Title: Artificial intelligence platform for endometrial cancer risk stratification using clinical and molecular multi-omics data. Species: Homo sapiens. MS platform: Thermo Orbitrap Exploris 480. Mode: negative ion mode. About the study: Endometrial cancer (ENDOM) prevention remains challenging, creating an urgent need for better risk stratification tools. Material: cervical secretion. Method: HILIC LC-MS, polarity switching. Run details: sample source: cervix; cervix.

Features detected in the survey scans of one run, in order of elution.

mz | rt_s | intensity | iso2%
247.094 | 321 | 1.1e6 | -
345.178 | 321 | 9.7e5 | -
111.020 | 321 | 9.4e5 | -
402.089 | 321 | 5.2e5 | -
257.078 | 321 | 5.2e5 | -
727.968 | 321 | 5.0e5 | -
119.050 | 321 | 3.7e5 | -
329.183 | 321 | 3.7e5 | -
874.962 | 321 | 3.5e5 | -
262.070 | 321 | 3.2e5 | -
322.083 | 321 | 3.0e5 | -
202.048 | 321 | 2.8e5 | -
315.029 | 321 | 2.5e5 | -
263.107 | 321 | 2.5e5 | -
596.945 | 321 | 2.5e5 | -
156.030 | 321 | 2.3e5 | -
117.069 | 321 | 2.2e5 | -
237.092 | 322 | 2.4e6 | -
308.125 | 322 | 6.6e5 | -
1000.946 | 322 | 6.3e5 | -
360.130 | 322 | 5.9e5 | -
327.063 | 322 | 5.4e5 | -
301.152 | 322 | 3.7e5 | -
337.044 | 322 | 3.5e5 | -
729.959 | 322 | 3.2e5 | -
427.127 | 322 | 2.8e5 | -
743.942 | 322 | 2.7e5 | -
173.093 | 323 | 1.5e6 | -
1057.970 | 323 | 1.4e6 | -
113.024 | 323 | 1.3e6 | -
85.029 | 323 | 7.5e5 | -
884.873 | 323 | 6.6e5 | -
1035.982 | 323 | 6.5e5 | -
98.098 | 323 | 5.8e5 | -
198.075 | 323 | 5.2e5 | -
119.976 | 323 | 5.1e5 | -
117.019 | 323 | 4.7e5 | -
366.109 | 323 | 4.4e5 | -
200.093 | 323 | 3.8e5 | -
100.934 | 323 | 3.7e5 | -
326.197 | 323 | 3.0e5 | -
126.056 | 323 | 2.9e5 | -
349.162 | 323 | 2.8e5 | -
242.960 | 323 | 2.7e5 | -
143.035 | 323 | 2.3e5 | -
193.035 | 323 | 2.2e5 | -
75.009 | 323 | 2.7e6 | -
215.033 | 323 | 1.8e6 | -
244.083 | 323 | 1.3e6 | -
367.105 | 323 | 1.2e6 | -
227.140 | 323 | 1.1e6 | -
71.014 | 323 | 1.0e6 | -
955.908 | 323 | 8.3e5 | -
364.092 | 323 | 5.6e5 | -
315.167 | 323 | 5.1e5 | -
948.889 | 323 | 5.0e5 | -
196.134 | 323 | 4.0e5 | -
214.108 | 323 | 3.8e5 | -
78.919 | 323 | 3.7e5 | -
325.089 | 323 | 3.3e5 | -
170.046 | 323 | 2.7e5 | -
185.057 | 324 | 9.5e5 | -
323.079 | 324 | 8.7e5 | -
937.809 | 324 | 5.8e5 | -
274.112 | 324 | 5.0e5 | -
662.208 | 324 | 4.4e5 | -
639.155 | 324 | 2.9e5 | -
395.167 | 324 | 2.6e5 | -
1002.909 | 325 | 6.0e5 | -
122.025 | 325 | 2.5e5 | -
116.035 | 325 | 2.1e6 | -
255.087 | 325 | 1.4e6 | -
196.062 | 325 | 8.4e5 | -
274.141 | 325 | 7.8e5 | -
187.072 | 325 | 6.7e5 | -
206.010 | 325 | 5.3e5 | -
249.062 | 325 | 4.9e5 | -
211.098 | 325 | 4.5e5 | -
899.799 | 325 | 4.5e5 | -
132.067 | 325 | 3.4e5 | -
91.098 | 325 | 2.6e5 | -
95.095 | 325 | 2.5e5 | -
172.081 | 325 | 2.3e5 | -
122.976 | 325 | 2.3e5 | -
537.194 | 326 | 6.8e5 | -
212.104 | 326 | 4.2e5 | -
209.030 | 326 | 3.8e5 | -
186.077 | 326 | 3.7e5 | -
207.051 | 326 | 3.2e5 | -
893.870 | 326 | 2.6e5 | -
124.015 | 326 | 2.2e5 | -
141.067 | 326 | 2.2e5 | -
230.067 | 327 | 1.1e6 | -
901.796 | 327 | 5.5e5 | -
208.985 | 327 | 4.1e5 | -
318.130 | 327 | 3.7e5 | -
256.049 | 327 | 2.6e5 | -
938.812 | 327 | 2.3e5 | -
171.077 | 327 | 2.5e6 | -
145.062 | 327 | 1.4e6 | -
